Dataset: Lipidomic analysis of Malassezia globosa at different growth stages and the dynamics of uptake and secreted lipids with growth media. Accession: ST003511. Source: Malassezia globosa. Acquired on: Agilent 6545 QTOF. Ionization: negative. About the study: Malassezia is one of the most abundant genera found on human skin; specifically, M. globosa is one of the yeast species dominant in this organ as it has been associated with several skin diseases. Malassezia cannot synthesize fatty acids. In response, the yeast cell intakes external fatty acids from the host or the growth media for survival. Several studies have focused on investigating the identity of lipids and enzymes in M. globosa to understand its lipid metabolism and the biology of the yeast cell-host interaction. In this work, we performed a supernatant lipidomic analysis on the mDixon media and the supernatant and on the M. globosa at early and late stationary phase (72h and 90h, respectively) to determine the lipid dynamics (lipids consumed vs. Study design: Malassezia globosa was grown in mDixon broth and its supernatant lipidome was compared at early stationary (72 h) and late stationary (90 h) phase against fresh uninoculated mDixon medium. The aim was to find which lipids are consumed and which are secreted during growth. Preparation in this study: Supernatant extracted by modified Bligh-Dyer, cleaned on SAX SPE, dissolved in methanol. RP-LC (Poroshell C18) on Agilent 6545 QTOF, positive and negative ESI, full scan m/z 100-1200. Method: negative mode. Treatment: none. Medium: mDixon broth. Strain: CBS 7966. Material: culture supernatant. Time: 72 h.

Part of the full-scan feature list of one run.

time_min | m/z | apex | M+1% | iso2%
24.54 | 297.154 | 9.7e2 | - | -
24.54 | 166.042 | 1.8e3 | - | -
24.54 | 167.038 | 1.5e3 | - | -
24.54 | 475.316 | 1.3e3 | - | -
24.54 | 954.665 | 1.3e3 | - | -
24.54 | 299.260 | 1.2e3 | - | -
24.55 | 239.075 | 1.0e3 | - | -
24.55 | 713.577 | 1.2e3 | - | -
24.55 | 685.545 | 9.3e2 | - | -
24.56 | 404.102 | 1.3e3 | - | -
24.56 | 118.996 | 1.1e3 | - | -
24.56 | 249.058 | 9.3e2 | - | -
24.56 | 651.470 | 9.2e2 | - | -
24.56 | 292.056 | 1.7e3 | 28 | -
24.56 | 200.060 | 1.6e3 | - | -
24.56 | 701.587 | 1.3e3 | - | -
24.56 | 317.107 | 1.1e3 | - | -
24.56 | 221.054 | 1.1e3 | - | -
24.56 | 202.019 | 1.0e3 | - | -
24.56 | 176.005 | 1.0e3 | - | -
24.56 | 290.073 | 9.5e2 | - | -
24.57 | 201.056 | 1.9e3 | - | -
24.57 | 175.003 | 1.6e3 | - | -
24.57 | 953.664 | 1.3e3 | - | -
24.57 | 247.062 | 1.2e3 | - | -
24.57 | 146.992 | 1.2e3 | - | -
24.57 | 217.053 | 2.5e3 | - | -
24.57 | 607.461 | 2.0e3 | 42 | -
24.57 | 288.111 | 2.0e3 | - | -
24.57 | 303.055 | 1.7e3 | - | -
24.57 | 263.059 | 1.2e3 | - | -
24.58 | 216.055 | 1.9e3 | - | -
24.58 | 172.064 | 1.5e3 | - | -
24.58 | 390.105 | 1.1e3 | - | -
24.59 | 264.056 | 2.5e3 | - | -
24.59 | 274.060 | 1.6e3 | - | -
24.59 | 391.104 | 1.0e3 | - | -
24.59 | 127.005 | 9.4e2 | - | -
24.59 | 405.099 | 1.5e3 | - | -
24.59 | 236.106 | 1.0e3 | - | -
24.59 | 132.996 | 9.4e2 | - | -
24.60 | 314.080 | 2.5e3 | - | -
24.60 | 190.004 | 2.3e3 | - | -
24.60 | 1678.393 | 1.3e3 | - | -
24.60 | 1027.868 | 1.2e3 | - | -
24.61 | 241.057 | 2.2e3 | - | -
24.61 | 312.174 | 1.2e3 | - | -
24.61 | 165.054 | 9.6e2 | - | -
24.61 | 414.329 | 9.6e2 | - | -
24.61 | 414.310 | 1.2e3 | - | -
24.62 | 225.026 | 2.4e3 | - | -
24.62 | 218.929 | 1.3e3 | - | -
24.62 | 309.174 | 9.8e2 | - | -
24.62 | 136.891 | 1.2e3 | - | -
24.63 | 461.312 | 1.9e3 | - | -
24.63 | 485.317 | 1.6e3 | - | -
24.63 | 284.268 | 1.5e3 | - | -
24.63 | 514.326 | 1.1e3 | - | -
24.63 | 299.202 | 1.0e3 | - | -
24.64 | 447.315 | 2.2e3 | - | -
24.64 | 143.901 | 2.1e3 | - | -
24.64 | 462.314 | 9.6e2 | - | -
24.64 | 129.054 | 1.2e3 | - | -
24.64 | 543.444 | 1.0e3 | - | -
24.65 | 477.238 | 1.3e3 | - | -
24.65 | 1754.410 | 1.0e3 | - | -
24.65 | 242.177 | 2.0e3 | - | -
24.65 | 488.368 | 1.0e3 | - | -
24.65 | 501.326 | 1.0e3 | - | -
24.66 | 272.984 | 1.4e3 | - | -
24.66 | 460.335 | 1.1e3 | - | -
24.66 | 431.034 | 1.0e3 | - | -
24.66 | 455.290 | 9.8e2 | - | -
24.67 | 454.292 | 2.2e3 | - | -
24.67 | 191.015 | 1.9e3 | - | -
24.67 | 709.649 | 1.1e3 | - | -
24.68 | 292.055 | 1.4e3 | - | -
24.68 | 216.055 | 1.4e3 | - | -
24.68 | 747.618 | 1.4e3 | - | -
24.69 | 289.109 | 1.5e3 | - | -
24.69 | 117.000 | 1.5e3 | - | -
24.69 | 202.002 | 1.4e3 | - | -
24.69 | 156.014 | 1.3e3 | - | -
24.69 | 391.102 | 1.1e3 | - | -
24.69 | 375.108 | 9.5e2 | - | -
24.69 | 139.007 | 2.5e3 | - | -
24.69 | 317.107 | 1.2e3 | - | -
24.70 | 276.058 | 2.4e3 | - | -
24.70 | 315.077 | 1.8e3 | - | -
24.70 | 407.188 | 9.9e2 | - | -
24.71 | 1028.871 | 1.2e3 | - | -
24.71 | 731.624 | 1.1e3 | - | -
24.71 | 164.006 | 1.0e3 | - | -
24.72 | 415.321 | 1.9e3 | - | -
24.72 | 461.311 | 1.1e3 | - | -
24.72 | 1976.466 | 1.0e3 | - | -
24.72 | 551.257 | 1.0e3 | - | -
24.73 | 474.315 | 1.9e3 | - | -
24.73 | 357.015 | 1.2e3 | - | -
24.74 | 510.320 | 1.3e3 | - | -
24.74 | 415.310 | 1.9e3 | - | -
24.74 | 500.365 | 9.7e2 | - | -
24.75 | 501.361 | 1.6e3 | 45 | -
24.75 | 447.315 | 1.6e3 | 33 | -
24.75 | 381.233 | 1.5e3 | - | -
24.75 | 445.085 | 1.1e3 | - | -
24.75 | 915.602 | 1.0e3 | - | -
24.76 | 154.974 | 9.3e2 | - | -
24.77 | 251.055 | 1.2e3 | - | -
24.77 | 173.061 | 2.2e3 | - | -
24.77 | 304.107 | 1.4e3 | - | -
24.77 | 288.112 | 1.3e3 | - | -
24.77 | 307.046 | 1.0e3 | - | -
24.78 | 318.104 | 2.1e3 | - | -
24.78 | 156.014 | 1.4e3 | - | -
24.78 | 278.055 | 9.7e2 | - | -
24.79 | 172.064 | 1.5e3 | - | -
24.79 | 161.007 | 1.1e3 | - | -
24.79 | 204.017 | 1.8e3 | - | -
24.80 | 190.019 | 1.4e3 | - | -
24.80 | 309.175 | 1.0e3 | - | -
24.80 | 391.103 | 9.4e2 | - | -
24.80 | 128.001 | 1.8e3 | - | -
24.80 | 146.012 | 1.4e3 | - | -
24.81 | 357.016 | 9.4e2 | - | -
24.82 | 134.865 | 2.1e3 | - | -
24.82 | 458.302 | 1.2e3 | - | -
24.82 | 461.329 | 1.0e3 | - | -
24.82 | 488.313 | 2.0e3 | 34 | -
24.82 | 414.313 | 1.1e3 | - | -
24.83 | 460.316 | 1.4e3 | - | -
24.85 | 132.996 | 1.1e3 | - | -
24.85 | 443.351 | 2.0e3 | - | -
24.85 | 174.062 | 1.0e3 | - | -
24.86 | 305.104 | 1.6e3 | - | -
24.86 | 374.110 | 9.2e2 | - | -
24.86 | 147.009 | 2.0e3 | - | -
24.86 | 261.005 | 1.2e3 | - | -
24.87 | 107.013 | 1.2e3 | - | -
24.87 | 246.065 | 9.3e2 | - | -
24.87 | 205.014 | 2.4e3 | - | -
24.89 | 495.301 | 1.2e3 | - | -
24.91 | 232.012 | 9.5e2 | - | -
24.91 | 725.644 | 1.7e3 | - | -
24.91 | 357.987 | 9.2e2 | - | -
24.92 | 177.002 | 1.5e3 | - | -
24.93 | 264.056 | 1.9e3 | - | -
24.93 | 172.831 | 9.3e2 | - | -
24.94 | 161.063 | 1.4e3 | - | -
24.94 | 157.014 | 1.5e3 | - | -
24.98 | 132.014 | 2.3e3 | - | -
24.98 | 206.056 | 1.3e3 | - | -
24.99 | 726.647 | 9.7e2 | - | -
24.99 | 263.058 | 1.0e3 | - | -
25.00 | 1647.985 | 1.0e3 | - | -
25.00 | 358.983 | 1.1e3 | - | -
25.05 | 129.020 | 1.5e3 | - | -
25.05 | 102.005 | 1.3e3 | - | -
25.06 | 1027.867 | 1.0e3 | - | -
25.07 | 415.319 | 1.7e3 | - | -
25.07 | 1176.789 | 9.2e2 | - | -
25.08 | 104.001 | 1.8e3 | - | -
25.08 | 304.107 | 1.3e3 | - | -
25.08 | 160.009 | 1.1e3 | - | -
25.09 | 272.985 | 1.7e3 | - | -
25.09 | 220.053 | 1.4e3 | - | -
25.09 | 251.056 | 9.7e2 | - | -
25.11 | 189.022 | 1.0e3 | - | -
25.12 | 128.999 | 1.9e3 | - | -
25.12 | 161.063 | 1.7e3 | - | -
25.12 | 444.353 | 9.3e2 | - | -
25.13 | 357.987 | 9.3e2 | - | -
25.15 | 161.006 | 1.1e3 | - | -
25.15 | 957.966 | 1.1e3 | - | -
25.15 | 154.974 | 9.4e2 | - | -
25.16 | 415.316 | 1.0e3 | - | -
25.18 | 202.999 | 1.4e3 | - | -
25.20 | 955.971 | 1.8e3 | 25 | -
25.20 | 112.007 | 1.1e3 | - | -
25.20 | 205.067 | 1.0e3 | - | -
25.20 | 203.019 | 1.1e3 | - | -
25.21 | 176.005 | 1.1e3 | - | -
25.23 | 157.014 | 1.2e3 | - | -
25.24 | 305.104 | 1.7e3 | - | -
25.24 | 216.054 | 1.3e3 | - | -
25.25 | 261.004 | 1.1e3 | - | -
25.26 | 415.314 | 1.1e3 | - | -
25.28 | 1036.993 | 9.9e2 | - | -
25.30 | 357.986 | 1.1e3 | - | -
25.30 | 129.004 | 1.0e3 | - | -
25.31 | 187.004 | 1.9e3 | - | -
25.33 | 292.054 | 1.4e3 | - | -
25.33 | 308.042 | 1.1e3 | - | -
25.34 | 292.057 | 1.0e3 | - | -
25.37 | 203.001 | 1.2e3 | - | -
25.38 | 147.064 | 1.1e3 | - | -
25.40 | 154.973 | 1.0e3 | - | -
25.44 | 119.052 | 9.9e2 | - | -
25.46 | 415.318 | 1.2e3 | - | -
25.46 | 189.021 | 9.4e2 | - | -
